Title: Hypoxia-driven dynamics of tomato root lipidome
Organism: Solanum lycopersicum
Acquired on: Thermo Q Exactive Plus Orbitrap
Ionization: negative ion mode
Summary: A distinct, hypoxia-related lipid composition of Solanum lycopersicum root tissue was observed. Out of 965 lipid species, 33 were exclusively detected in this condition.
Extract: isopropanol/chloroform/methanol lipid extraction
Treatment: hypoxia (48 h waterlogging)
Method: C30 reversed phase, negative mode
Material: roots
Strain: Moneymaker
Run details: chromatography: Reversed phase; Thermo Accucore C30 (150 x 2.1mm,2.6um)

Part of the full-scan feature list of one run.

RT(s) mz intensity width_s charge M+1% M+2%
1312 740.6413 7.8e4 8 1 46 19
1312 112.9447 1.5e5 4 - - -
1315 239.0595 9.6e4 10 - - -
1315 112.9458 1.8e5 2 - - -
1315 313.0786 7.6e4 9 1 20 -
1315 165.0399 5.3e4 10 - - -
1317 248.9603 3.4e5 26 1 4 -
1317 112.9445 1.5e5 5 - - -
1317 146.9223 1.2e5 21 - - -
1317 127.0387 6.1e4 15 - - -
1317 112.9804 2.0e5 7 - - -
1317 180.9723 8.5e4 51 - - -
1318 113.0237 1.7e5 2 - - -
1319 112.9875 2.0e5 42 - - -
1319 112.9801 1.9e5 13 - - -
1320 113.0229 2.1e5 3 - - -
1321 158.9898 1.1e5 36 - - -
1322 112.9454 2.0e5 15 - - -
1322 146.9220 1.2e5 6 - - -
1322 113.0240 1.1e5 5 - - -
1322 341.8574 5.5e4 17 - - -
1326 113.0226 2.1e5 5 - - -
1326 142.9278 2.1e5 18 - - -
1326 895.6672 1.1e5 8 - - -
1326 826.6331 7.8e4 10 - - -
1326 900.7151 5.8e4 8 - - -
1328 117.9350 4.1e5 20 - - -
1328 137.0232 8.9e4 112 - - -
1328 113.9249 2.5e5 6 - - -
1328 896.6707 6.7e4 9 - - -
1330 694.6359 2.4e5 7 1 56 13
1330 160.9728 2.3e5 18 - - -
1330 131.9144 1.4e5 8 - - -
1330 930.7259 7.7e4 9 1 59 -
1330 762.6234 6.2e4 7 1 41 -
1330 146.9265 6.0e4 17 - - -
1330 317.0058 5.2e4 9 - - -
1331 222.8778 3.0e5 21 - - -
1331 100.9245 2.1e5 18 - - -
1331 101.9323 2.1e5 16 - - -
1331 294.9503 9.0e4 18 - - -
1331 136.8904 8.1e4 15 - - -
1331 134.9206 6.5e4 15 - - -
1331 156.8938 6.4e4 23 - - -
1331 260.9163 5.4e4 32 - - -
1332 142.9278 2.9e5 9 - - -
1332 220.8770 2.0e5 21 - - -
1332 112.9805 2.0e5 17 - - -
1332 213.9102 1.6e5 17 1 12 -
1332 221.8784 1.3e5 11 - - -
1332 210.9159 1.0e5 13 - - -
1332 162.8924 1.0e5 21 - - -
1332 190.8876 9.8e4 22 - - -
1332 200.8582 9.7e4 10 - - -
1332 128.9583 7.4e4 126 - - -
1332 188.8872 6.5e4 21 - - -
1332 101.9227 5.4e4 15 - - -
1333 113.9249 3.4e5 6 - - -
1333 134.8934 3.1e5 15 - - -
1333 133.9224 3.0e5 15 - - -
1333 258.9008 2.6e5 13 - - -
1333 838.6314 2.2e5 7 1 61 17
1333 219.8782 2.1e5 20 - - -
1333 216.8791 1.9e5 21 - - -
1333 271.0161 1.9e5 22 - - -
1333 160.9173 1.7e5 17 - - -
1333 224.8799 1.3e5 20 - - -
1333 218.8774 1.3e5 20 - - -
1333 197.9625 1.1e5 22 - - -
1333 336.8558 8.5e4 8 - - -
1333 160.8916 7.2e4 20 - - -
1333 159.8929 6.5e4 50 - - -
1333 259.9007 6.3e4 12 - - -
1333 187.8880 5.7e4 33 - - -
1333 334.8548 5.4e4 8 - - -
1334 261.9142 9.3e4 26 - - -
1335 724.6466 2.4e5 6 1 56 15
1335 113.0237 1.5e5 6 - - -
1335 792.6342 1.3e5 5 1 45 18
1335 112.9805 1.2e5 8 - - -
1335 112.9463 1.1e5 6 - - -
1336 112.9804 1.7e5 10 - - -
1340 146.9223 1.2e5 32 - - -
1340 112.9452 9.2e4 5 - - -
1345 883.6672 2.9e5 11 1 66 21
1345 113.0228 1.0e5 5 - - -
1345 898.6995 6.9e4 7 1 57 22
1347 112.9810 1.6e5 3 - - -
1349 113.0221 6.6e4 2 - - -
1354 113.0222 1.0e5 3 - - -
1356 780.6340 7.2e4 5 1 53 -
1357 113.9249 1.9e5 5 - - -
1357 712.6465 1.7e5 9 1 48 18
1357 113.0227 1.7e5 6 - - -
1359 585.5255 1.1e5 23 - - -
1360 112.9448 1.6e5 6 - - -
1360 138.0185 1.6e5 83 - - -
1360 145.0859 6.9e4 229 - - -
1362 100.9245 1.8e5 10 - - -
1362 434.3722 1.3e5 26 - - -
1362 130.9277 1.2e5 11 - - -
1362 134.9205 7.9e4 8 - - -
1363 149.9358 4.2e5 106 - - -
1363 156.9800 4.1e5 26 - - -
1363 113.9249 3.2e5 9 - - -
1363 792.6339 2.0e5 8 1 52 14
1363 112.9801 2.0e5 15 - - -
1363 112.9455 1.8e5 10 - - -
1363 162.8924 9.9e4 23 - - -
1363 136.8904 9.6e4 22 - - -
1363 571.5095 8.7e4 22 - - -
1363 115.0387 6.0e4 51 - - -
1363 145.9301 1.5e5 25 - - -
1363 838.6238 1.2e5 10 1 56 19
1363 160.9782 8.0e4 26 - - -
1363 100.9447 6.2e4 15 - - -
1363 102.9305 5.6e4 22 - - -
1364 871.6672 9.4e4 10 1 71 25
1364 342.8550 6.1e4 25 - - -
1365 113.0237 2.0e5 3 - - -
1365 145.9256 6.7e4 24 - - -
1365 317.0058 5.6e4 23 - - -
1365 218.8774 1.1e5 23 - - -
1366 433.3687 4.2e5 26 - - -
1366 189.9204 4.1e5 26 - - -
1366 142.9278 3.1e5 24 - - -
1366 133.9223 2.9e5 25 1 13 -
1366 160.9173 1.9e5 23 - - -
1366 131.9144 1.5e5 25 1 13 -
1366 158.9897 1.1e5 14 - - -
1366 210.9159 9.8e4 25 - - -
1366 184.8890 7.2e4 21 - - -
1366 146.9265 7.1e4 24 - - -
1366 657.5832 6.0e4 8 1 64 -
1366 135.8936 6.0e4 11 - - -
1366 101.9400 5.5e4 25 - - -
1366 586.5288 5.2e4 22 - - -
1366 129.0544 8.7e4 38 - - -
1367 112.9461 1.5e5 2 - - -
1367 224.8799 1.3e5 23 - - -
1368 259.9006 6.9e4 23 - - -
1368 101.9227 5.8e4 23 - - -
1369 197.9625 1.3e5 25 - - -
1369 130.9277 1.3e5 14 - - -
1369 290.8657 7.0e4 22 - - -
1370 113.9249 3.6e5 8 - - -
1370 134.8934 3.2e5 8 - - -
1370 114.9327 2.2e5 24 - - -
1370 117.9177 2.2e5 15 - - -
1370 220.8770 2.2e5 23 - - -
1370 219.8782 2.0e5 23 - - -
1370 101.9323 1.9e5 24 1 8 9
1370 845.6515 1.0e5 9 1 58 23
1370 131.0337 9.8e4 53 - - -
1370 118.9352 8.7e4 24 - - -
1370 336.8557 8.5e4 20 - - -
1370 188.8872 7.2e4 23 - - -
1370 173.9253 6.5e4 26 - - -
1370 333.8559 5.7e4 21 - - -
1370 222.8778 3.2e5 23 - - -
1370 216.8791 1.9e5 23 - - -
1370 213.9102 1.8e5 23 - - -
1370 121.0282 1.6e5 82 - - -
1370 200.8582 1.2e5 21 - - -
1370 134.9206 7.6e4 17 - - -
1373 118.9228 3.1e5 21 - - -
1373 117.9177 2.2e5 9 - - -
1373 113.0226 2.2e5 7 - - -
1373 112.9805 2.1e5 16 - - -
1373 294.9503 1.2e5 25 - - -
1373 190.8876 9.1e4 24 - - -
1373 159.8928 7.9e4 23 - - -
1373 187.8880 7.4e4 22 - - -
1373 160.8916 7.3e4 25 - - -
1373 156.8938 7.1e4 23 - - -
1373 115.9150 5.6e4 22 - - -
1374 258.9008 2.7e5 22 - - -
1374 334.8548 5.9e4 21 - - -
1374 113.0235 2.2e5 5 - - -
1374 814.6335 8.5e4 8 - - -
1374 100.9447 6.0e4 6 - - -
1374 280.8983 5.8e4 21 - - -
1375 221.8783 1.2e5 23 - - -
1376 248.9603 4.2e5 25 1 7 -
1376 822.6446 1.0e5 7 1 63 -
1376 214.9088 5.7e4 25 - - -
1377 271.0161 2.1e5 25 - - -
1377 113.0227 2.0e5 7 - - -
1377 180.9723 9.9e4 25 - - -
1377 257.9085 7.1e4 24 - - -
1377 239.0595 5.7e4 10 - - -
1377 113.9249 2.9e5 5 - - -
1377 754.6570 1.9e5 7 1 52 18
1377 112.9804 1.9e5 11 - - -
1377 341.8574 5.6e4 26 - - -
1377 127.0387 5.6e4 29 - - -
1379 112.9805 1.7e5 4 - - -
1379 928.7016 1.4e5 9 1 83 -
1379 763.6038 5.9e4 5 1 58 27
1381 599.5411 3.2e5 9 1 46 11
